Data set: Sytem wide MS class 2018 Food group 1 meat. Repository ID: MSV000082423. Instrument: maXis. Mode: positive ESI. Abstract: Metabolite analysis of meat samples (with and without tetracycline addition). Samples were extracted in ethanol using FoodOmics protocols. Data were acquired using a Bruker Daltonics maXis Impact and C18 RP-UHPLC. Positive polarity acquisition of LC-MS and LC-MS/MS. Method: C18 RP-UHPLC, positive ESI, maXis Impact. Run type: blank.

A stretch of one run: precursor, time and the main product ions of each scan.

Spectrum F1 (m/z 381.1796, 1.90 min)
peak_mz: 233.0697, 251.0790, 223.0865, 205.0753, 147.0307, 187.0647, 165.0421, 252.0833, 234.0746, 129.0223, 183.0540, 206.0790, 70.9809, 191.0620
int: 100, 62, 55, 55, 12, 10, 9, 7, 7, 5, 5, 4, 3, 3

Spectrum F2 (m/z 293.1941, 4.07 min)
peak_mz: 230.1065, 248.1167, 212.0957, 72.0814, 257.1171, 194.0853, 193.1231, 231.1095, 207.0909, 175.0646, 249.1197, 202.1273, 189.0819, 193.0745
int: 100, 75, 43, 20, 12, 12, 9, 9, 8, 8, 8, 8, 7, 6

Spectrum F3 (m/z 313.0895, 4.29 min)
peak_mz: 156.0767, 156.0114, 108.0444, 311.0808, 245.1049, 218.0239, 154.0611, 155.0690, 173.0589, 157.0815, 92.0495, 159.0670, 230.0791, 157.0475
int: 100, 37, 30, 24, 15, 10, 10, 9, 7, 6, 5, 4, 4, 3

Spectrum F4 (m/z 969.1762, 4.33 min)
peak_mz: 659.1013, 660.1050, 355.0447, 385.0489, 661.1014, 311.0822, 513.0702, 333.0631, 386.0544, 513.5700, 367.0418, 514.0723, 662.1011, 312.0805
int: 100, 30, 15, 15, 14, 13, 9, 4, 3, 3, 3, 3, 3, 2

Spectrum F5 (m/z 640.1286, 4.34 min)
peak_mz: 333.0632, 311.0815, 385.0494, 334.0658, 312.0840, 156.0770, 156.0111, 367.0396
int: 100, 19, 10, 9, 3, 3, 2, 2

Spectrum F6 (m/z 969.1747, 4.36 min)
peak_mz: 355.0450, 659.1025, 333.0652, 385.0493, 660.1077, 311.0846, 513.0732, 661.0939, 681.0840, 334.0658, 367.0337
int: 100, 76, 24, 18, 16, 11, 8, 7, 6, 6, 4

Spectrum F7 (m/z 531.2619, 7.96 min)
peak_mz: 531.2598, 375.1695, 319.1127, 431.2357
int: 100, 14, 7, 5

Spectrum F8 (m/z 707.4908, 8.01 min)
peak_mz: 707.4928, 531.2610, 644.0106, 532.2603
int: 100, 8, 3, 3

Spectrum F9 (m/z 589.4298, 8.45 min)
peak_mz: 589.4286, 587.5472
int: 100, 22

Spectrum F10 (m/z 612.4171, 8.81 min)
peak_mz: 612.4160, 200.9507
int: 100, 4

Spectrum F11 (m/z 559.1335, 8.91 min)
peak_mz: 559.1318, 128.9528
int: 100, 2

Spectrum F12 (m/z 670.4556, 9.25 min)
peak_mz: 670.4577
int: 100

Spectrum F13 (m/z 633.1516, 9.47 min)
peak_mz: 633.1490
int: 100

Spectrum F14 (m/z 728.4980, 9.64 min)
peak_mz: 728.4982, 184.0736, 339.2924, 392.2967, 589.5615
int: 100, 38, 28, 8, 6

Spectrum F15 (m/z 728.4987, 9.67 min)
peak_mz: 728.5007, 184.0739, 339.2899, 392.2902, 340.2939, 252.8762
int: 100, 39, 29, 8, 7, 6

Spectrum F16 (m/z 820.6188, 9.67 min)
peak_mz: 184.0747, 146.9852, 759.5339, 707.4982, 818.6122, 766.5773, 820.6133, 235.0860, 185.0765, 760.5387, 758.5247, 762.5823, 638.5878, 124.9996
int: 100, 16, 14, 12, 12, 11, 10, 10, 9, 8, 8, 7, 7, 7

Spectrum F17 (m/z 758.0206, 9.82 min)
peak_mz: 184.0740, 758.0168, 365.3059, 185.0741, 125.0019
int: 100, 19, 5, 5, 4

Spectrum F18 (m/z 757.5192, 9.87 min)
peak_mz: 184.0732, 757.5198, 125.0011, 226.9515, 185.0750, 104.1064
int: 100, 22, 3, 2, 2, 2

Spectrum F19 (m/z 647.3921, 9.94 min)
peak_mz: 647.3948, 252.8748
int: 100, 3

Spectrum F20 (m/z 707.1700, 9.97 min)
peak_mz: 707.1705, 200.9493
int: 100, 3

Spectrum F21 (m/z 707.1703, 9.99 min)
peak_mz: 707.1700, 200.9517
int: 100, 2

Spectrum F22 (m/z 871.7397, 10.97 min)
peak_mz: 871.7388, 869.7206, 226.9496, 801.7147, 802.7039, 158.9635, 200.9499, 321.2471, 613.4818
int: 100, 80, 14, 6, 5, 5, 5, 5, 5

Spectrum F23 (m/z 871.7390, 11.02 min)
peak_mz: 871.7375, 869.7208, 615.4962, 589.4911, 226.9546, 321.2424, 362.9286, 200.9533, 216.9237, 801.7038, 599.5192, 575.5018
int: 100, 61, 10, 9, 9, 8, 6, 6, 6, 5, 5, 5

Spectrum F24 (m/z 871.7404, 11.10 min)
peak_mz: 871.7383, 869.7252, 226.9536, 321.2415, 802.7046, 801.6916, 575.4982, 614.4806, 317.8804
int: 100, 59, 16, 8, 6, 6, 6, 5, 5

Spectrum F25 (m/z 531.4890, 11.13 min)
peak_mz: 531.4876, 158.9646, 90.9769, 226.9524, 200.9526
int: 100, 12, 11, 9, 3

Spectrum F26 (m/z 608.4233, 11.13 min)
peak_mz: 608.4224, 200.9534
int: 100, 5

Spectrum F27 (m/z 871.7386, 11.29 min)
peak_mz: 871.7437, 869.7206, 226.9525, 801.6970, 802.6942, 615.5003, 321.2397, 575.5085, 362.9278
int: 100, 46, 13, 11, 7, 6, 6, 6, 5

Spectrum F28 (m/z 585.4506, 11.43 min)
peak_mz: 585.4536, 529.3872, 195.9720, 226.9533, 368.9496
int: 100, 5, 3, 3, 3

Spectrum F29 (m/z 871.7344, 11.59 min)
peak_mz: 871.7367, 869.7225, 226.9503, 615.4990, 293.2154, 362.9269, 802.7001
int: 100, 63, 11, 10, 7, 6, 6

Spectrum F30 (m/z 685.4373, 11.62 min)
peak_mz: 685.4376, 685.5873
int: 100, 1
